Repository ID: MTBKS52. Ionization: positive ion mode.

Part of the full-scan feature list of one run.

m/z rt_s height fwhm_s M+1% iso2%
169.979 280 1.3e1 3 - -
313.144 281 5.5e1 3 - -
577.162 282 1.1e2 5 - -
112.965 283 1.2e1 8 - -
141.966 283 4.1e1 12 - -
433.129 283 9.1e0 4 - -
963.248 284 1.9e1 3 - -
655.167 285 9.6e1 4 - -
113.965 285 5.9e1 24 - -
130.971 286 5.8e1 7 - -
128.956 286 5.2e1 6 - -
552.250 286 4.3e1 3 - -
623.260 287 2.2e1 5 - -
706.327 287 1.6e1 3 - -
594.267 288 1.7e1 3 - -
503.194 289 2.6e1 4 - -
115.961 289 1.4e1 7 - -
114.074 289 8.1e0 6 - -
165.055 289 3.2e1 4 - -
1572.415 292 8.7e1 3 - -
795.150 292 4.9e1 4 - -
209.154 292 2.0e1 2 - -
1594.305 293 8.3e1 5 - -
624.295 293 4.2e1 6 - -
798.714 293 3.1e1 2 - -
147.042 295 9.1e0 6 - -
130.971 295 5.7e1 15 - -
851.257 296 3.6e1 4 - -
273.166 296 2.0e1 4 - -
207.074 296 1.1e2 2 - -
567.186 297 1.0e2 3 - -
110.026 297 1.4e1 4 - -
795.387 300 9.1e0 4 - -
510.235 301 8.3e1 4 - -
115.970 302 1.4e1 5 - -
110.015 304 1.1e1 5 - -
158.967 304 1.2e2 15 - -
311.136 304 1.6e1 8 - -
155.008 305 9.1e0 5 - -
594.279 305 4.8e1 4 - -
581.184 305 1.1e1 7 - -
111.982 306 2.7e1 8 - -
111.987 306 2.2e1 8 - -
177.063 307 2.7e1 5 - -
719.321 307 6.1e0 5 - -
393.216 308 4.1e1 5 - -
186.964 308 2.9e1 6 - -
112.959 308 1.6e1 5 - -
789.259 310 1.2e1 3 - -
799.185 311 6.6e1 4 - -
128.955 311 5.6e1 9 - -
141.962 311 4.2e1 6 - -
130.972 311 7.3e1 31 - -
393.205 313 3.4e1 3 - -
105.032 314 3.1e1 2 - -
757.208 314 2.6e1 3 - -
736.298 314 1.1e1 5 - -
401.165 315 5.4e1 4 - -
100.508 315 1.1e1 9 - -
522.251 317 1.0e2 7 - -
588.085 317 9.2e1 4 - -
1007.257 317 6.7e1 3 - -
1531.300 318 8.3e1 3 - -
592.055 318 7.5e1 4 - -
1023.223 318 1.5e1 5 - -
829.209 318 1.1e2 7 - -
766.275 318 2.8e1 3 - -
803.220 320 1.7e1 3 - -
133.105 321 6.8e1 4 - -
805.317 321 1.4e1 4 - -
143.969 321 1.1e1 4 - -
451.146 323 8.1e0 4 - -
154.991 323 1.9e1 5 - -
115.972 323 1.6e1 13 - -
169.981 325 1.9e1 6 - -
154.998 325 1.9e1 5 - -
667.187 325 2.3e1 3 - -
117.937 325 1.0e1 5 - -
681.187 327 1.7e1 5 - -
802.284 327 1.7e1 4 - -
149.026 327 1.5e1 4 - -
491.130 328 7.0e1 2 - -
720.233 328 5.7e1 4 - -
141.965 328 5.3e1 13 - -
115.967 328 1.9e1 7 - -
114.978 329 9.0e0 5 - -
211.101 329 1.6e1 4 - -
139.986 329 1.2e1 8 - -
447.242 330 1.0e1 4 - -
112.960 330 1.1e1 5 - -
491.131 331 5.4e1 3 - -
714.211 331 3.7e1 3 - -
158.969 332 1.0e2 2 - -
128.957 332 6.1e1 13 - -
186.965 332 3.9e1 7 - -
128.955 333 6.0e1 13 - -
313.282 335 1.4e1 3 - -
113.967 336 6.5e1 55 - -
114.978 336 1.3e1 7 - -
110.021 336 1.8e1 5 - -
497.213 337 3.5e1 2 - -
236.171 338 1.1e1 5 - -
997.345 338 2.1e1 6 - -
599.317 339 8.3e1 4 - -
743.244 339 4.1e1 6 - -
249.117 339 1.3e1 4 - -
771.248 340 1.0e2 5 - -
114.072 340 1.1e1 4 - -
859.178 340 2.0e1 4 - -
769.225 340 1.8e1 5 - -
186.961 341 4.6e1 6 - -
130.971 342 7.6e1 23 - -
100.511 342 1.3e1 5 - -
141.963 343 5.0e1 6 - -
774.255 343 3.0e1 5 - -
783.216 343 2.0e1 4 - -
111.022 344 5.6e1 40 - -
139.988 345 1.5e1 3 - -
128.958 347 4.3e1 3 - -
115.969 347 1.9e1 8 - -
112.017 347 2.4e1 6 - -
155.004 347 1.5e1 5 - -
580.157 348 8.3e1 3 - -
1051.810 348 1.6e1 3 - -
413.047 348 8.8e1 4 - -
1152.784 349 1.4e1 4 - -
111.982 350 2.2e1 7 - -
557.177 350 6.1e1 5 - -
1746.733 350 1.0e1 5 - -
113.969 351 8.0e1 6 - -
128.954 351 5.3e1 7 - -
141.965 353 5.3e1 8 - -
1124.371 353 1.4e1 4 - -
1136.919 354 9.1e1 4 - -
112.017 354 3.8e1 4 - -
1481.316 355 1.5e1 5 - -
527.169 356 3.0e1 4 - -
114.974 357 1.4e1 4 - -
111.985 357 1.7e1 5 - -
128.959 358 6.1e1 5 - -
745.222 359 4.9e1 4 - -
114.971 359 1.5e1 3 - -
130.972 360 6.9e1 12 - -
211.138 360 4.4e1 2 - -
112.015 360 2.7e1 5 - -
169.987 361 2.2e1 5 - -
110.021 361 1.8e1 6 - -
631.176 362 6.1e1 3 - -
700.229 363 6.7e1 4 - -
100.508 363 1.5e1 8 - -
661.209 364 2.4e1 5 - -
111.986 364 2.3e1 4 - -
671.198 365 6.6e1 4 - -
141.967 366 5.2e1 5 - -
527.158 366 4.8e1 5 - -
186.957 366 3.9e1 6 - -
111.980 366 2.0e1 4 - -
111.019 371 6.5e1 6 - -
141.960 371 5.5e1 3 - -
660.197 372 1.7e1 4 - -
479.158 374 2.2e1 4 - -
659.180 374 2.8e1 3 - -
110.023 375 1.7e1 12 - -
171.998 376 1.4e1 6 - -
1286.070 376 1.2e1 4 - -
1123.256 377 2.1e1 5 - -
115.968 378 1.9e1 4 - -
159.970 378 1.2e1 5 - -
113.016 378 1.1e1 6 - -
1138.752 379 1.1e1 5 - -
179.150 379 5.2e1 3 - -
112.018 379 3.5e1 14 - -
400.205 379 2.1e1 3 - -
269.151 379 1.8e1 6 - -
847.242 380 2.6e1 4 - -
301.260 380 4.3e1 6 - -
1705.365 380 2.2e1 5 - -
112.957 381 1.5e1 9 - -
100.511 382 1.5e1 7 - -
128.956 382 7.2e1 27 - -
111.021 383 7.9e1 36 - -
558.174 383 5.5e1 4 - -
114.969 383 1.2e1 6 - -
801.238 384 1.0e2 4 44 -
255.217 384 5.3e1 5 - -
797.279 384 4.7e1 4 - -
874.207 384 1.6e1 4 - -
547.300 384 8.1e1 4 - -
521.275 384 2.1e1 3 - -
139.984 385 1.8e1 3 - -
171.994 385 1.4e1 7 - -
281.232 385 4.6e1 4 - -
112.018 386 3.1e1 3 - -
1707.391 386 1.3e1 4 - -
729.217 387 6.2e1 4 - -
154.998 388 2.3e1 5 - -
110.017 388 1.5e1 4 - -
419.107 389 1.0e2 5 - -
171.995 389 2.2e1 3 - -
141.964 390 7.1e1 12 - -
186.955 391 3.6e1 5 - -
130.971 393 9.2e1 89 - -
145.937 393 1.3e1 4 - -
126.960 393 8.1e0 3 - -
110.022 393 3.3e1 4 - -
154.995 394 2.7e1 4 - -
111.985 395 3.8e1 16 - -
549.314 396 6.7e1 5 - -
100.509 396 1.9e1 8 - -
159.964 396 1.2e1 7 - -
801.301 397 3.4e1 4 - -
1465.261 397 9.3e0 3 - -
315.236 398 5.7e1 3 - -
297.227 398 1.2e1 5 - -
128.955 398 7.0e1 17 - -
112.021 400 3.0e1 3 - -
257.232 400 1.9e1 5 - -
1704.594 400 1.2e1 5 - -
169.982 401 2.2e1 3 - -
145.936 401 1.5e1 6 - -
303.893 402 1.1e1 6 - -
115.970 402 1.9e1 4 - -
114.971 403 1.3e1 4 - -
111.513 403 8.1e0 5 - -
141.964 403 6.0e1 4 - -
100.507 404 1.5e1 6 - -
112.015 404 4.0e1 6 - -
982.943 404 9.1e0 4 - -
128.955 405 8.0e1 37 - -
1463.829 406 3.5e1 4 - -
112.021 406 3.3e1 5 - -
258.897 406 1.5e1 4 - -
926.272 407 7.7e0 3 - -
1480.626 407 5.1e0 4 - -
184.991 408 9.8e0 3 - -
140.995 409 8.2e0 9 - -
172.990 409 8.7e0 3 - -
172.019 410 9.7e0 4 - -
100.511 410 1.8e1 10 - -
1707.556 411 1.0e1 5 - -
1025.425 412 7.1e0 5 - -
102.090 412 7.1e0 6 - -
114.078 413 1.1e1 5 - -
143.981 413 9.7e0 4 - -
1461.714 413 6.3e1 5 - -
137.966 414 8.0e0 5 - -
141.967 414 6.3e1 7 - -
112.017 414 3.9e1 7 - -
139.995 414 3.3e1 4 - -
159.969 414 1.8e1 12 - -
1708.026 414 8.1e0 3 - -
138.990 415 5.1e0 4 - -
325.116 415 6.1e0 6 - -
154.999 416 2.4e1 12 - -
113.967 417 8.5e1 58 - -
115.971 417 2.0e1 3 - -
142.967 417 1.5e1 3 - -
1471.818 417 7.1e0 4 - -
201.012 417 7.1e0 5 - -
169.976 418 2.1e1 6 - -
141.964 418 6.3e1 6 - -
110.020 419 2.8e1 15 - -
557.172 420 4.9e1 7 - -
1461.559 420 4.4e1 3 - -
111.521 422 9.1e0 6 - -
143.965 422 1.7e1 5 - -
112.017 423 3.6e1 7 - -
139.991 423 2.0e1 8 - -
114.078 423 1.3e1 10 - -
137.993 423 1.1e1 7 - -
714.076 424 7.1e1 5 - -
110.017 426 2.0e1 3 - -
172.001 426 2.4e1 6 - -
935.280 427 4.1e0 6 - -
182.981 428 1.5e1 4 - -
679.445 429 9.3e1 4 - -
715.375 429 6.1e1 4 - -
695.389 429 1.8e1 4 - -
171.109 429 1.5e1 4 - -
149.137 430 9.0e1 5 - -
133.109 430 3.4e1 3 - -
239.179 430 1.7e1 4 - -
160.137 430 7.1e0 3 - -
213.157 431 5.5e1 5 - -
112.517 431 7.1e0 5 - -
117.962 433 1.5e1 4 - -
258.888 433 1.3e1 5 - -
661.288 433 4.2e1 4 - -
603.284 433 3.4e1 5 - -
143.968 433 1.7e1 5 - -
141.965 434 6.9e1 15 - -
140.002 434 1.7e1 4 - -
159.964 435 1.8e1 8 - -
140.965 435 6.1e0 3 - -
236.939 435 5.1e0 4 - -
110.021 436 2.8e1 13 - -
112.963 436 1.5e1 6 - -
113.966 437 7.0e1 4 - -
145.941 437 2.2e1 8 - -
114.980 437 1.1e1 3 - -
100.511 438 1.7e1 8 - -
169.981 439 2.7e1 4 - -
100.508 439 2.2e1 6 - -
1461.172 439 1.4e1 5 - -
113.021 439 8.5e0 3 - -
331.079 440 1.8e1 6 - -
186.961 441 5.3e1 6 - -
101.074 441 8.1e0 4 - -
110.018 442 2.8e1 5 - -
115.967 442 2.3e1 8 - -
126.970 442 1.3e1 4 - -
145.930 442 1.5e1 5 - -
111.525 442 1.4e1 7 - -
313.286 443 1.8e1 7 - -
111.983 443 2.6e1 4 - -
112.017 444 4.4e1 13 - -
184.991 444 1.7e1 5 - -
113.015 444 9.1e0 6 - -
112.524 444 5.6e0 4 - -
110.022 445 2.6e1 4 - -
113.966 445 7.5e1 17 - -
258.891 446 1.4e1 4 - -
113.968 447 7.9e1 9 - -
141.964 448 6.4e1 4 - -
110.020 448 2.9e1 11 - -
241.895 449 1.6e1 4 - -
128.956 449 8.7e1 5 - -
145.931 449 1.4e1 4 - -
147.969 449 7.1e0 7 - -
147.123 450 5.5e1 5 - -
323.091 450 5.5e1 3 - -
238.069 450 4.0e1 5 - -
111.523 450 1.5e1 6 - -
141.968 451 6.9e1 6 - -
126.965 451 1.3e1 4 - -
111.984 451 3.5e1 10 - -
165.135 452 9.3e1 5 - -
115.971 452 1.9e1 7 - -
100.506 452 1.8e1 12 - -
121.104 452 1.0e1 2 - -
1023.399 452 7.1e0 5 - -
105.068 452 8.1e0 3 - -
171.994 455 1.6e1 6 - -
387.171 455 1.1e2 4 - -
135.122 455 5.2e1 3 - -
369.195 455 4.8e1 5 - -
133.105 455 4.2e1 5 - -
171.106 455 2.9e1 6 - -
387.177 456 1.1e2 5 - -
158.963 456 1.0e2 3 - -
159.121 456 7.7e1 5 - -
507.376 456 7.6e1 5 - -
151.112 456 3.1e1 6 - -
177.132 456 6.5e1 4 - -
712.410 456 5.8e1 4 - -
389.177 456 4.8e1 3 - -
612.289 456 3.4e1 4 - -
521.322 456 2.2e1 5 - -
384.181 457 1.8e1 4 - -
141.964 458 5.0e1 4 - -
115.969 458 2.6e1 4 - -
147.114 459 1.2e1 3 - -
109.102 460 1.9e1 3 - -
169.975 460 1.5e1 4 - -
113.094 460 1.0e1 3 - -
162.143 461 9.7e1 4 - -
119.089 461 8.3e1 5 - -
107.084 461 2.1e1 6 - -
538.154 461 1.5e1 4 - -
115.081 461 1.4e1 5 - -
137.138 462 7.9e1 3 - -
749.307 462 6.4e1 4 - -
273.088 462 6.2e1 3 - -
123.080 462 2.4e1 2 - -
115.962 462 1.9e1 3 - -
141.094 462 1.0e1 4 - -
140.007 463 1.1e1 3 - -
114.973 464 1.2e1 6 - -
566.320 465 3.7e1 4 - -
145.929 465 8.1e0 4 - -
139.007 466 5.1e0 5 - -
139.988 467 3.3e1 6 - -
115.971 467 2.8e1 3 - -
112.956 467 1.7e1 3 - -
172.000 467 2.0e1 4 - -
100.012 467 5.9e0 6 - -
130.970 468 9.9e1 10 - -
154.990 468 2.7e1 5 - -
331.087 468 6.1e0 4 - -
142.964 468 1.0e1 5 - -
112.017 469 5.2e1 12 - -
159.971 469 1.9e1 7 - -
293.218 470 1.4e1 4 - -
112.962 470 1.3e1 8 - -
101.509 470 5.1e0 6 - -
109.105 471 6.1e0 4 - -
158.009 471 8.8e0 4 - -
186.961 473 5.8e1 15 - -
331.091 473 7.1e0 6 - -
111.986 473 2.7e1 5 - -
